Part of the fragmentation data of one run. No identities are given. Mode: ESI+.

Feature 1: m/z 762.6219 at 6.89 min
- 124.9994: 4%
- 184.0725: 100%
- 185.0755: 50%
- 186.0770: 23%
- 760.1312: 7%

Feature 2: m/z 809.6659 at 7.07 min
- 146.9814: 10%
- 184.0731: 100%
- 185.0765: 4%
- 604.5369: 16%
- 625.5157: 10%
- 626.5192: 67%
- 749.5080: 9%
- 750.5117: 91%
- 786.5975: 6%
- 806.9827: 4%

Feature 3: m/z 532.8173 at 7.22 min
- 89.0079: 26%
- 115.0208: 3%
- 143.0139: 47%
- 264.2661: 25%
- 329.2240: 56%
- 330.2183: 6%
- 515.4105: 100%
- 516.4159: 49%

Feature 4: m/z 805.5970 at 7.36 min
- 184.0724: 79%
- 185.0750: 16%
- 579.5364: 18%
- 580.5396: 16%
- 581.5389: 42%
- 622.4863: 37%
- 622.5262: 25%
- 664.5829: 17%
- 745.5064: 14%
- 746.4819: 51%
- 746.5129: 100%
- 746.5863: 14%
- 747.6107: 41%
- 764.5201: 11%
- 768.5960: 22%
- 775.5483: 13%
- 784.5789: 13%
- 785.5853: 11%

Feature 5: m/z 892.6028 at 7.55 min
- 605.5496: 2%
- 627.5333: 9%
- 751.5228: 15%
- 810.5969: 93%
- 892.6005: 100%

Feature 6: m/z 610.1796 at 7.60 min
- 147.0647: 2%
- 221.0838: 9%
- 266.9981: 8%
- 281.0507: 11%
- 285.0099: 2%
- 311.2569: 6%
- 313.2739: 15%
- 337.2742: 12%
- 339.2886: 6%
- 355.0695: 50%
- 371.1013: 2%
- 400.9847: 6%
- 415.0363: 5%
- 489.0560: 3%
- 497.2720: 2%
- 575.5021: 42%
- 593.5145: 3%
- 610.1832: 100%

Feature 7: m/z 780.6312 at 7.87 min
- 146.9805: 8%
- 184.0722: 27%
- 420.3211: 4%
- 465.2419: 3%
- 575.5056: 6%
- 591.5674: 2%
- 597.4812: 27%
- 721.4807: 39%
- 721.5110: 10%
- 721.5602: 5%
- 744.5565: 3%
- 745.6259: 2%
- 778.0374: 3%
- 780.6257: 100%

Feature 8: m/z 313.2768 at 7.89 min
- 57.0715: 6%
- 71.0859: 2%
- 83.0873: 2%
- 85.0991: 2%
- 91.0539: 40%
- 95.0847: 5%
- 121.0250: 2%
- 149.0230: 62%
- 205.0843: 14%
- 239.0681: 2%
- 296.1523: 3%
- 313.2728: 100%

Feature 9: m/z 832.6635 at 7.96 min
- 146.9803: 1%
- 184.0714: 2%
- 612.6038: 2%
- 613.6180: 1%
- 627.5323: 2%
- 630.6129: 2%
- 649.5157: 16%
- 773.5085: 18%
- 774.6343: 2%
- 803.1238: 2%
- 803.6238: 2%
- 829.9801: 1%
- 832.6619: 100%

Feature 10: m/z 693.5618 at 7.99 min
- 147.1158: 1%
- 149.1332: 1%
- 161.1307: 3%
- 243.2122: 1%
- 259.2360: 1%
- 295.1949: 2%
- 309.2811: 2%
- 321.2076: 3%
- 325.2145: 1%
- 339.2203: 1%
- 369.3504: 15%
- 414.2676: 3%
- 415.2726: 5%
- 533.4974: 1%
- 633.4775: 7%
- 693.5608: 100%

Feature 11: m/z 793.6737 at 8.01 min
- 184.0721: 7%
- 185.0762: 2%
- 186.0808: 1%
- 264.2670: 1%
- 580.6041: 1%
- 604.5964: 1%
- 610.6121: 5%
- 613.6165: 1%
- 734.5215: 4%
- 734.6038: 14%
- 793.6724: 100%

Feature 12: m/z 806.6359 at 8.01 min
- 146.9802: 2%
- 184.0721: 13%
- 278.2867: 1%
- 601.5117: 1%
- 604.6014: 2%
- 623.5004: 14%
- 623.6182: 1%
- 747.4935: 18%
- 747.6066: 3%
- 804.0403: 2%
- 806.6437: 100%

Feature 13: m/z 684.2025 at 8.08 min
- 147.0645: 2%
- 207.0309: 2%
- 221.0838: 5%
- 225.0433: 1%
- 239.0939: 1%
- 266.9995: 2%
- 281.0514: 4%
- 295.1020: 1%
- 341.0180: 20%
- 355.0692: 13%
- 359.0282: 4%
- 400.9838: 2%
- 429.0879: 34%
- 475.0028: 2%
- 489.0543: 2%
- 666.6365: 3%
- 667.1677: 1%
- 684.2015: 100%

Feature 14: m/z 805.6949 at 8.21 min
- 184.0717: 23%
- 185.0752: 8%
- 186.0762: 6%
- 187.0777: 2%
- 414.2662: 2%
- 621.4760: 1%
- 622.4857: 3%
- 745.4493: 1%
- 745.5082: 1%
- 745.6227: 1%
- 746.4804: 4%
- 746.6003: 1%
- 749.6138: 1%
- 787.5843: 1%
- 787.6826: 1%
- 788.6032: 1%
- 801.6795: 1%
- 805.6937: 100%

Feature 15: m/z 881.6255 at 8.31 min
- 640.5994: 7%
- 764.5925: 17%
- 823.6646: 57%
- 881.6244: 100%

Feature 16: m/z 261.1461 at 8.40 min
- 98.9759: 100%
- 99.9785: 40%
- 116.9844: 9%
- 139.9977: 18%
- 141.0036: 18%
- 159.0297: 27%
- 159.9994: 3%
- 160.0324: 7%
- 160.0449: 7%
- 178.0466: 34%
- 200.0584: 8%
- 201.0207: 4%
- 220.0940: 12%
- 242.9699: 15%

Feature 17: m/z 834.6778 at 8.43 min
- 184.0721: 3%
- 614.6198: 1%
- 632.6336: 1%
- 651.5214: 1%
- 727.5626: 1%
- 775.5195: 1%
- 775.5799: 1%
- 805.1346: 1%
- 805.6365: 1%
- 834.6790: 100%

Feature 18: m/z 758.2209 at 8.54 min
- 147.0647: 2%
- 149.0435: 1%
- 184.0724: 4%
- 207.0315: 1%
- 221.0835: 4%
- 266.9980: 1%
- 281.0504: 18%
- 295.1023: 1%
- 299.0610: 3%
- 326.9648: 2%
- 341.0174: 7%
- 355.0698: 6%
- 359.0289: 2%
- 369.1226: 1%
- 415.0366: 6%
- 429.0883: 10%
- 503.1065: 14%
- 758.2220: 100%

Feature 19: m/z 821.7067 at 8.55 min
- 184.0734: 1%
- 638.5829: 2%
- 638.6423: 7%
- 762.5757: 4%
- 762.6360: 21%
- 821.7072: 100%

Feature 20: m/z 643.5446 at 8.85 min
- 147.1159: 2%
- 161.1311: 2%
- 175.1467: 1%
- 215.1779: 1%
- 243.2094: 2%
- 257.2250: 2%
- 275.1987: 4%
- 287.2708: 2%
- 341.3043: 9%
- 342.3077: 12%
- 367.3343: 2%
- 369.3505: 37%
- 573.4595: 1%
- 607.5609: 1%
- 608.5670: 59%
- 626.5845: 2%
- 643.5436: 100%

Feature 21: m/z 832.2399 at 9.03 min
- 184.0716: 2%
- 221.0824: 5%
- 266.9975: 1%
- 281.0494: 7%
- 295.1019: 1%
- 299.0590: 1%
- 341.0165: 3%
- 355.0690: 26%
- 400.9850: 1%
- 415.0357: 3%
- 429.0876: 5%
- 489.0539: 1%
- 503.1060: 5%
- 577.1259: 2%
- 649.5175: 2%
- 773.5075: 2%
- 815.2117: 1%
- 832.2393: 100%

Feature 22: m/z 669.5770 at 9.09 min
- 243.2104: 1%
- 257.2290: 1%
- 282.2206: 1%
- 283.2231: 11%
- 301.2339: 13%
- 369.3519: 4%
- 667.4193: 1%
- 669.5780: 100%

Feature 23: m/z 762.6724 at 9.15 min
- 184.0722: 100%
- 185.0752: 2%
- 333.1701: 2%
- 369.3571: 2%
- 680.6209: 21%
- 702.5838: 4%
- 735.5762: 5%
- 744.6147: 3%
- 762.6721: 48%

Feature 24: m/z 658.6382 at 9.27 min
- 360.3510: 18%
- 640.6275: 100%
- 658.6456: 17%

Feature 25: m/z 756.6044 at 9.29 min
- 184.0732: 2%
- 337.2418: 21%
- 343.2219: 1%
- 355.2515: 6%
- 360.3506: 1%
- 397.2986: 2%
- 415.3039: 1%
- 416.3096: 2%
- 696.5861: 38%
- 711.5665: 2%
- 756.6057: 100%

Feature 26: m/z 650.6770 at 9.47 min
- 97.1019: 1%
- 201.1581: 2%
- 213.1650: 2%
- 268.2949: 1%
- 282.2146: 3%
- 282.3144: 10%
- 296.3301: 9%
- 300.3314: 2%
- 312.2372: 1%
- 353.3428: 2%
- 354.3662: 1%
- 362.3114: 3%
- 368.3903: 5%
- 387.3210: 1%
- 531.5061: 4%
- 632.6627: 36%
- 633.6508: 2%
- 650.6769: 100%

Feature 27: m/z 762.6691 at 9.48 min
- 100.1125: 4%
- 184.0720: 100%
- 185.0733: 5%
- 369.3464: 2%
- 506.4914: 3%
- 508.5081: 22%
- 522.5247: 5%
- 680.6176: 7%
- 713.5842: 5%
- 744.7159: 15%
- 760.1170: 3%
- 760.2388: 4%
- 762.6698: 67%

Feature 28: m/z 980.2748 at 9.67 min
- 207.0322: 1%
- 221.0831: 2%
- 281.0498: 6%
- 295.1048: 1%
- 299.0611: 2%
- 341.0161: 3%
- 355.0684: 7%
- 359.0285: 1%
- 369.1197: 1%
- 415.0349: 2%
- 429.0882: 10%
- 503.1065: 10%
- 920.6153: 1%
- 944.7465: 1%
- 945.7999: 1%
- 947.7599: 7%
- 963.2457: 2%
- 980.2783: 100%

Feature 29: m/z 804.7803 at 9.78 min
- 284.2929: 3%
- 413.2651: 4%
- 414.2676: 3%
- 504.5121: 4%
- 505.4226: 2%
- 507.4389: 4%
- 522.5244: 41%
- 531.4377: 2%
- 533.4550: 5%
- 540.5334: 12%
- 545.4556: 4%
- 547.4729: 4%
- 548.5392: 2%
- 561.4851: 8%
- 575.5027: 27%
- 744.6222: 3%
- 786.7693: 14%
- 804.7795: 100%

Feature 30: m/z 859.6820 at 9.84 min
- 184.0721: 1%
- 647.4918: 1%
- 676.5364: 1%
- 781.5622: 1%
- 799.6202: 1%
- 800.5307: 1%
- 801.7478: 1%
- 817.6508: 1%
- 847.6744: 1%
- 859.6760: 100%

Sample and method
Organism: Ovis aries
Study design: Pregnant sheep were exposed to three doses of bisphenol A (BPA) during gestation, and plasma lipid profiles were compared with untreated controls. The aim is to test whether gestational BPA exposure alters circulating free fatty acids and causes dyslipidemia.
Sample: treatment: untreated control; dose: none; material: plasma
Project: Metabolomics Workbench ST000686 - GNPS - Lipodomics and Gestational bisphenol A (BPA) exposure
